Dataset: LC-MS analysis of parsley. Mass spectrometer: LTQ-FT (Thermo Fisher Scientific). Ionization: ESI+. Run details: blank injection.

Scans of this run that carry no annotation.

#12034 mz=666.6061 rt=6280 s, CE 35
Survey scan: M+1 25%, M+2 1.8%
Mass	Relative %
216.0081	8
226.1707	6
228.0582	8
301.2221	7
306.0121	6
310.7848	13
311.6912	10
314.1969	7
413.1691	8
421.4653	7
430.4479	8
457.1739	6
458.0490	6
465.4279	7
467.4658	6
479.4869	7
491.7042	7
493.4658	7
507.5698	8
523.7410	6
534.1000	8
542.8311	6
553.5985	6
589.5630	7
600.5919	7
604.4807	11
607.4763	29
609.4106	16
613.4631	10
618.5563	10
623.4069	7
631.2654	18
634.6942	7
648.7525	56
649.8104	100
650.9944	8

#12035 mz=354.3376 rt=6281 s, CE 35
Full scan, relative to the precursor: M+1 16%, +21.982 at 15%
Mass	Relative %
110.9858	9
125.1662	3
138.9868	6
191.1998	4
197.1074	6
235.2543	5
255.0901	4
267.2057	7
301.2752	10
313.2302	22
319.3962	55
331.1689	13
337.2699	100

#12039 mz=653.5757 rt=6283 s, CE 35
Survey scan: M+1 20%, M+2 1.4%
Mass	Relative %
201.0598	28
215.0811	22
219.2805	5
229.1961	10
285.1717	5
327.3977	12
333.2819	5
341.2437	6
355.2578	22
372.7145	5
375.0103	11
383.3689	100
389.4036	16
398.4020	5
401.3516	21
403.0532	11
406.9742	5
409.3956	5
497.4274	7
521.6463	5
530.1533	6
544.5739	5
548.6505	5
575.3375	6
579.6431	14
586.3670	13
593.4402	7
594.4328	7
597.8798	10
604.4951	9
607.6364	9
610.3846	6
621.6872	14
625.6359	5
635.5818	48
636.5882	23

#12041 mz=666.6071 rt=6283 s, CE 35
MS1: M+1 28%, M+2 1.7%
Mass	Relative %
236.8064	9
238.9317	6
311.2905	26
321.0963	12
324.6733	12
333.8125	7
339.3157	7
384.2259	9
395.0037	12
421.3931	8
441.3315	6
453.3959	8
456.0588	11
465.5336	10
473.5256	21
495.5580	10
497.5762	7
513.3875	19
529.4335	6
594.1031	9
609.2706	10
611.7603	7
619.1832	8
620.1723	12
621.6711	11
623.9039	12
631.7006	10
635.4629	7
642.6736	5
648.9202	55
649.8130	100

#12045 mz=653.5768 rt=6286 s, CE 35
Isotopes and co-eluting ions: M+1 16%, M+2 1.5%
Mass	Relative %
186.9918	15
191.0428	8
219.0411	11
229.1268	11
232.7803	12
299.2380	7
301.2880	5
307.1404	6
313.3635	6
315.3209	10
327.3409	7
355.3398	21
359.3569	5
367.2523	6
369.2155	12
371.3077	14
373.1971	5
382.4074	5
383.3569	100
389.1586	9
401.2987	13
415.1624	5
423.4296	7
503.4724	7
512.4365	13
529.7474	6
546.4446	10
579.1524	11
590.5502	8
593.5641	8
603.7535	13
607.3947	8
621.2306	11
629.9818	10
634.5182	12
635.7073	60

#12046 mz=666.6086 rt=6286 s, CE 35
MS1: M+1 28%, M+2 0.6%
Mass	Relative %
219.1453	7
293.2183	7
331.1944	5
334.2907	7
336.2690	6
353.3981	8
383.3577	5
389.2281	7
419.4989	3
420.4146	6
421.2220	5
426.3024	4
429.4052	9
461.4392	6
465.6830	5
473.3597	8
478.4353	4
485.2657	4
495.5408	4
508.6512	5
534.3115	5
564.9965	4
593.1491	15
600.4955	10
608.4832	5
609.5048	9
613.4263	4
618.4623	20
621.8957	7
622.5086	7
625.5969	5
631.3008	15
639.4017	6
643.9912	5
648.8793	55
649.7138	100

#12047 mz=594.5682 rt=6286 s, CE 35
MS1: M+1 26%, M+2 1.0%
Mass	Relative %
313.3112	4
330.3633	15
331.2866	5
576.6934	100
577.6832	75
578.7135	7

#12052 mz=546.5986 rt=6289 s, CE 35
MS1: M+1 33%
Mass	Relative %
168.8982	9
177.0326	14
181.0973	12
197.0747	10
219.1474	8
239.9666	10
269.2963	9
282.2790	10
295.1982	19
307.9545	14
323.2562	36
336.3542	12
342.1965	10
351.3136	14
379.2852	8
389.1661	10
399.0007	11
403.4805	18
407.2286	7
426.7499	19
456.0783	13
459.7678	11
461.1852	7
482.9907	12
498.7853	9
501.4407	31
502.3588	16
503.8377	9
504.9542	36
510.1203	16
511.3108	17
514.7656	13
518.5746	10
522.8262	13
528.4276	100
529.3238	87

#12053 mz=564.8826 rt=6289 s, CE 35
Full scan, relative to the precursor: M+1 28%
Mass	Relative %
203.2018	6
241.2048	8
265.2783	12
282.1819	9
298.3665	18
306.7835	9
312.3083	16
314.3461	8
320.9803	21
340.7552	7
355.1243	15
363.0941	8
369.2578	9
407.4936	9
412.0935	20
423.1345	9
425.3911	9
455.3613	8
459.2003	16
463.3026	9
481.4358	9
483.2225	9
491.0723	12
497.2658	10
501.8245	14
503.3395	12
504.5543	27
515.8360	9
518.9103	29
529.1240	28
537.8797	7
546.5049	100
547.4905	84
548.4797	7

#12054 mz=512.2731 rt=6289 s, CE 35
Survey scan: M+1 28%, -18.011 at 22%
Mass	Relative %
243.2874	14
284.3564	15
301.2665	14
328.3599	9
342.3610	9
395.0582	12
404.3988	16
449.7660	12
465.9358	22
476.2236	23
479.7415	13
480.5055	33
484.4557	24
490.1886	10
493.8924	100
494.8251	51

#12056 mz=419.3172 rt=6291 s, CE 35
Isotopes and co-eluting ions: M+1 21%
Mass	Relative %
126.9908	19
167.0648	10
177.0594	5
178.8495	4
181.0190	7
184.2343	5
201.1034	12
211.2591	6
274.7452	100
293.0540	30
305.9196	4
313.1619	5
345.1605	4
346.1396	4
352.2220	15
355.1750	5
373.8529	13
376.2774	6
378.0163	20
396.2198	5
401.3402	46

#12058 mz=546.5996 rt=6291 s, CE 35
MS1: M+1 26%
Mass	Relative %
166.9694	12
206.2592	10
231.1674	16
232.2054	15
279.0443	27
294.2712	45
295.7606	58
314.3320	11
335.1736	25
343.2613	12
390.2713	14
403.0586	21
406.4468	19
417.4251	13
433.4792	11
453.4977	24
465.4550	13
479.4156	45
497.4449	15
500.6508	25
501.2761	13
504.5314	24
511.6202	15
515.1586	53
528.5093	100
529.4655	70
531.6706	25

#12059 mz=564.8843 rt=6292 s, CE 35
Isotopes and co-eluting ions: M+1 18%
Mass	Relative %
198.9796	12
253.1598	8
267.2257	25
269.2239	8
270.8218	9
312.7982	10
313.9150	9
327.3013	15
335.3571	20
345.2605	13
351.1708	8
393.2853	8
419.4897	9
428.1512	10
434.6572	17
435.3591	23
437.9029	11
449.2798	8
474.1173	8
477.4089	18
489.2023	9
490.4654	13
497.4321	16
503.0572	22
504.2070	10
505.4177	9
515.3204	22
519.3500	41
521.5526	13
523.3898	14
529.4966	9
533.3989	20
541.7345	8
546.7265	100
547.4307	52
556.0121	10

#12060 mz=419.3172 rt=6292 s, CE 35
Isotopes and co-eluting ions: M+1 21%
Mass	Relative %
148.1164	24
159.1497	26
208.1819	39
269.0436	43
273.1677	20
274.8716	100
275.8492	28
293.8734	22
297.3552	18
315.1022	48
338.6833	24
339.3254	54
347.0701	43
370.7755	85
371.3835	74
389.3616	30
392.2291	18
398.9023	33
403.3376	37

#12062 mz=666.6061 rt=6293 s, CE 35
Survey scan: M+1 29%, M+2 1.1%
Mass	Relative %
265.0660	8
270.1423	7
309.3618	6
317.3835	9
318.2118	6
321.2623	5
352.3500	4
365.1230	7
382.4471	5
403.2322	7
422.3871	8
473.5580	6
508.1680	6
519.2819	10
559.5113	7
562.5395	8
576.1417	11
583.1635	5
585.1445	11
588.7586	5
599.4539	6
603.2643	34
609.4521	5
615.0837	12
616.5797	4
617.7432	10
621.3558	33
622.4804	6
625.1440	8
631.6458	14
634.3865	6
636.6229	6
643.1933	12
648.1117	30
648.9128	100
657.2324	11

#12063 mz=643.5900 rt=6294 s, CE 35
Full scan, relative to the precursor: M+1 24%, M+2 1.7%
Mass	Relative %
268.2700	15
283.2370	15
323.2679	18
335.3138	91
355.1478	51
365.3825	14
373.3054	16
378.6935	19
381.1484	54
387.0750	18
389.9111	27
400.4438	23
411.3047	14
418.1705	18
436.8325	27
446.0309	16
467.4443	27
494.5939	31
496.8654	20
509.3278	23
515.3315	14
517.2523	14
537.1054	15
545.3679	19
576.6436	23
579.4862	16
581.5632	19
583.5649	15
585.9653	18
594.0629	33
598.6523	23
599.2736	15
625.5207	100
626.3538	73
627.1025	14
633.5034	26

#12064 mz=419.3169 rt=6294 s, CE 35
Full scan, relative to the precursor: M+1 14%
Mass	Relative %
127.1494	20
148.9614	100
151.9713	13
168.9884	10
196.9881	22
210.0867	17
245.1118	18
293.2330	31
356.2925	16
358.3995	12
361.3568	45
373.4615	13
375.1524	17
377.9652	13
383.3233	32
386.8096	18
388.0570	17
390.7320	26
401.1345	24
402.2356	44

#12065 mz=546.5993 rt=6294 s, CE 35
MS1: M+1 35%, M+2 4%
Mass	Relative %
189.1653	30
208.0385	14
217.1751	15
230.1661	14
267.2611	13
287.2171	17
315.0245	31
416.1669	24
425.3500	26
429.4642	14
443.4666	17
467.2183	15
475.5560	14
483.0872	25
486.4294	23
487.2205	18
489.2159	39
489.8255	15
497.2242	48
501.0362	17
504.7916	39
515.3511	19
520.2304	14
520.9765	14
522.5950	17
528.1055	37
528.9420	100
529.6058	73
537.8917	19

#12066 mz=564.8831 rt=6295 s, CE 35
Mass	Relative %
184.9742	12
211.1419	9
222.8356	9
234.2906	14
283.2731	21
298.9079	14
326.3217	9
329.3219	15
356.3080	10
367.3474	21
379.3738	10
399.1342	9
415.4534	10
416.3293	10
421.3364	10
429.0470	15
433.0154	14
448.2190	10
452.4775	14
462.8695	15
491.2276	17
493.8102	18
495.2238	8
497.2589	9
501.4076	17
505.2415	34
515.3837	32
518.3535	22
519.5616	85
528.8248	33
532.6174	14
535.4365	25
536.6021	10
546.5356	100
547.4437	79
560.5620	10

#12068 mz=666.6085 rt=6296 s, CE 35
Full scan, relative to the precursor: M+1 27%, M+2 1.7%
Mass	Relative %
282.8884	7
309.8508	9
311.2598	32
315.2492	7
363.2447	6
365.9157	8
402.2001	5
407.3300	5
413.3663	12
426.7085	9
427.4760	12
444.0737	5
465.2951	10
484.3613	5
502.7043	8
505.0099	5
506.5401	18
507.4071	5
511.5518	8
515.5441	15
545.0486	5
552.1948	7
580.3712	7
602.2752	10
603.4766	27
604.2891	4
606.8662	21
607.5707	7
610.2031	7
617.4838	41
621.6028	39
635.3694	29
648.5440	100

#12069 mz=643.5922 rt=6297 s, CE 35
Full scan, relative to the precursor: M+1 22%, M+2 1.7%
Mass	Relative %
281.0410	8
293.3505	9
298.2523	9
317.0895	6
342.7845	5
353.0648	8
355.2303	7
363.3189	11
370.9822	5
380.3587	10
394.2005	7
405.3907	9
419.6581	8
448.5027	16
452.9552	7
491.2647	9
510.5018	7
517.4291	6
562.2440	9
567.5384	13
576.1069	19
580.6423	14
583.6506	6
585.5746	18
587.7625	8
596.8826	23
597.6100	9
599.8815	14
615.5370	6
625.6382	100
626.5683	12
629.2206	9

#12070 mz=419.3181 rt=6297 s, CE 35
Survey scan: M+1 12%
Mass	Relative %
148.9389	54
171.1571	6
177.1404	9
198.0774	7
243.8623	6
274.2542	22
274.9529	100
284.2882	4
292.2196	10
293.1407	48
317.2254	14
341.3682	5
345.2669	12
352.1785	8
363.1372	18
373.0741	6
373.8221	5
376.2880	5
387.0982	5
388.1903	5
401.0748	24
401.9019	6

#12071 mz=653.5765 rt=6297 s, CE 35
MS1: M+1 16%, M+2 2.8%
Mass	Relative %
201.0304	24
215.1710	7
216.0547	6
229.2825	11
257.0659	5
301.1752	9
319.1817	5
324.3604	6
328.9979	12
333.3516	12
341.3749	19
355.0499	8
369.4463	17
370.3734	7
373.2900	24
374.4503	6
383.4265	100
384.4041	22
388.9858	25
390.2128	5
401.4232	21
418.8154	8
442.4373	8
463.2800	6
522.5843	10
545.1080	6
569.4633	6
587.5209	14
591.4236	30
594.5415	5
605.3309	46
609.3102	7
610.4461	5
623.5530	15
636.4631	29
637.2189	40

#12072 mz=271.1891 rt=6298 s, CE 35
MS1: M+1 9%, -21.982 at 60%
Mass	Relative %
163.9776	9
227.2859	10
230.0992	9
232.1080	9
239.2308	15
253.2122	100
254.2961	28
255.0943	9

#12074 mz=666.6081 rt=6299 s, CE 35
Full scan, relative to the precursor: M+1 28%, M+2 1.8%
Mass	Relative %
261.0253	10
319.1710	6
360.7355	7
380.4667	6
409.2894	6
493.3737	12
499.2531	8
522.0729	11
525.5477	9
552.9226	4
557.3585	8
561.5764	7
569.5131	8
585.6523	9
602.6655	8
606.4622	13
608.3873	12
616.8539	18
617.4722	24
620.3250	9
631.0585	16
634.2335	9
635.7336	15
644.8951	10
648.5185	100

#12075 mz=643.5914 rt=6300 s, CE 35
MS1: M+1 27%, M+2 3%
Mass	Relative %
194.9395	9
258.1049	7
271.0118	11
279.3335	11
281.2894	7
308.9064	7
314.8663	11
336.2745	14
371.7697	49
374.0539	16
400.1578	11
409.1185	14
445.9971	17
455.4474	9
464.4596	34
481.3360	20
500.4778	12
513.6918	24
537.4677	14
555.5844	15
567.2604	22
580.2882	9
582.8956	10
593.6693	37
597.4919	10
598.7603	10
603.6671	11
608.8068	11
612.5890	31
613.3374	20
615.8550	17
625.4455	100

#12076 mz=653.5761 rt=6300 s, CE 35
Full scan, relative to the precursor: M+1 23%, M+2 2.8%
Mass	Relative %
191.0205	5
201.1399	4
215.1505	36
219.2684	8
246.9732	8
271.2589	7
315.3649	8
328.3336	6
329.2907	7
333.3315	7
341.3550	9
351.3751	8
355.3016	15
371.3011	5
383.4418	100
384.3382	28
389.2911	14
401.4116	12
410.2388	9
441.9416	4
445.3455	6
463.5449	6
489.2816	4
522.5090	7
546.4556	10
554.7546	9
559.5371	4
566.6816	6
587.5074	9
591.5239	13
605.6698	12
610.3303	4
614.4142	4
623.2914	5
636.4979	30
637.3589	31

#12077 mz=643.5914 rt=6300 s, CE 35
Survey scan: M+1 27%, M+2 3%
Mass	Relative %
193.8485	25
221.2522	21
265.1125	23
268.7453	19
283.1626	18
287.2088	23
296.8989	31
381.3980	14
391.3902	20
393.4290	15
407.7141	15
456.1495	28
459.4770	17
471.5767	27
489.5028	25
509.6636	28
532.5458	34
537.2484	12
542.7844	20
563.6432	20
581.2933	12
591.1143	37
595.0325	56
600.4818	20
601.6441	27
608.3265	20
609.1665	20
613.3122	38
626.2259	100
627.5014	80
635.8638	22

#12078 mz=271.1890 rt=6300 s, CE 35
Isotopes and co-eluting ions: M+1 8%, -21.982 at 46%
Mass	Relative %
159.0321	46
211.8650	28
213.2168	48
216.0540	34
227.1094	57
253.2604	100
254.1679	71

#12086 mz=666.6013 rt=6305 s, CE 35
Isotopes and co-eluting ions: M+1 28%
Mass	Relative %
400.0331	72
503.1088	35
522.5864	63
539.8243	57
579.4130	50
598.8171	50
618.5989	46
631.7748	43
635.3522	39
641.9945	35
648.3315	61
649.1324	39
657.0159	65
664.2232	100

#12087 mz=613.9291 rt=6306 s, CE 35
Mass	Relative %
256.9988	9
307.3029	100
307.9279	4
420.4761	14
474.0334	4
477.3310	6
487.2897	6
514.4771	5
521.1074	4
524.1115	3
532.5671	12
543.4015	3
549.2371	10
551.1776	3
558.6946	4
566.6755	4
570.1100	4
576.6397	10
592.4997	7
596.3939	7
604.9468	12

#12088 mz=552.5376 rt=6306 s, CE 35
Mass	Relative %
176.1587	16
248.9016	39
343.8756	15
359.7569	19
376.2445	16
385.4388	40
390.2133	16
393.2103	25
399.3560	11
403.8643	40
406.8050	15
412.8175	49
419.1641	28
428.1309	23
482.3291	14
501.5743	19
508.3220	19
509.3134	42
510.8378	58
511.5936	30
516.0877	15
523.7752	23
525.1751	13
531.6852	44
534.4096	100
535.8065	84
538.3232	37
540.6285	15
543.3869	22
544.3138	22
546.0403	14
547.3879	23

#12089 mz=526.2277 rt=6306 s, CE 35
Mass	Relative %
216.1369	29
227.2817	22
231.1242	20
273.0603	38
274.2443	20
313.3768	47
425.0627	25
432.1607	30
439.1958	22
443.9254	35
445.8160	25
447.6840	26
451.7922	35
454.2196	22
455.5364	18
459.7092	24
480.3758	16
481.2823	22
484.9290	100
485.8151	29
497.3788	44
498.3564	35
502.9137	71
505.8643	59
507.1155	24
508.1192	89
513.6252	36
514.5507	64
516.3735	53
517.0262	26
520.4722	16

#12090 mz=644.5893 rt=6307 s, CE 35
Mass	Relative %
295.7190	48
335.3793	88
337.2466	28
415.9365	26
418.9131	34
424.4250	16
528.5215	81
541.1505	34
556.2270	73
564.6127	32
594.7156	19
598.2598	53
603.0020	26
603.6801	79
605.1083	37
608.4606	32
611.9022	42
612.8834	24
613.5548	39
623.4953	83
626.4102	39
627.0370	21
632.9002	27
635.1442	100
640.5281	21

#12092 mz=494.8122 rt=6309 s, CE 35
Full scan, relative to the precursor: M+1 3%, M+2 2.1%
Mass	Relative %
332.9802	6
404.9268	6
435.8204	4
449.6825	3
451.2361	4
452.8673	6
453.9002	100
458.2224	4
471.4937	14
473.9524	4
477.1573	3
481.4543	6
482.7020	6
483.7715	3
485.2781	5

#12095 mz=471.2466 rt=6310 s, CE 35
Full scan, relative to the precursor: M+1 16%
Mass	Relative %
217.8587	7
227.1263	6
232.9000	38
277.0435	12
277.7361	11
309.1187	9
338.4017	11
343.6542	5
344.7792	4
354.9785	7
355.6732	8
372.7756	11
380.9501	13
384.0983	14
394.7317	7
395.4040	5
398.6846	6
407.2697	6
409.7631	18
413.0732	7
415.1901	8
424.9358	8
425.8097	13
426.9919	55
427.9074	11
430.0052	100
434.2917	8
439.9882	9
441.0670	11
448.4536	8
450.2361	16
453.2085	16
457.0347	7
463.4145	8

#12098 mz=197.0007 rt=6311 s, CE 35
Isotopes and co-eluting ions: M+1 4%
Mass	Relative %
155.8767	100

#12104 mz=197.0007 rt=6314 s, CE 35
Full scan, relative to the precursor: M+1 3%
Mass	Relative %
155.8774	100

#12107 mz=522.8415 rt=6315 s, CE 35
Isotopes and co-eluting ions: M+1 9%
Mass	Relative %
346.9476	7
351.4259	4
361.1680	7
406.2261	8
415.2429	5
418.3187	15
419.0529	26
425.1689	6
432.9010	11
436.9828	4
449.1625	7
451.0590	4
452.4400	8
462.6512	10
463.8329	100
477.8806	15
478.8328	30
479.9481	8
480.7943	9
481.8406	25
485.6979	6
487.0414	6
488.0291	10
490.4296	6
493.9481	11
494.6868	8
495.9371	4
498.7052	4
502.2309	20
502.9836	4
504.2724	43
505.0942	18
505.9529	4
507.7236	5
508.4197	8
511.4244	8

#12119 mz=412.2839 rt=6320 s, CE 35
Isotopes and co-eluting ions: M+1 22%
Mass	Relative %
174.0485	4
227.1858	3
319.2368	29
337.2751	100
366.2987	18
368.3227	6
371.0559	7
371.9521	3
394.1336	65
395.1896	20
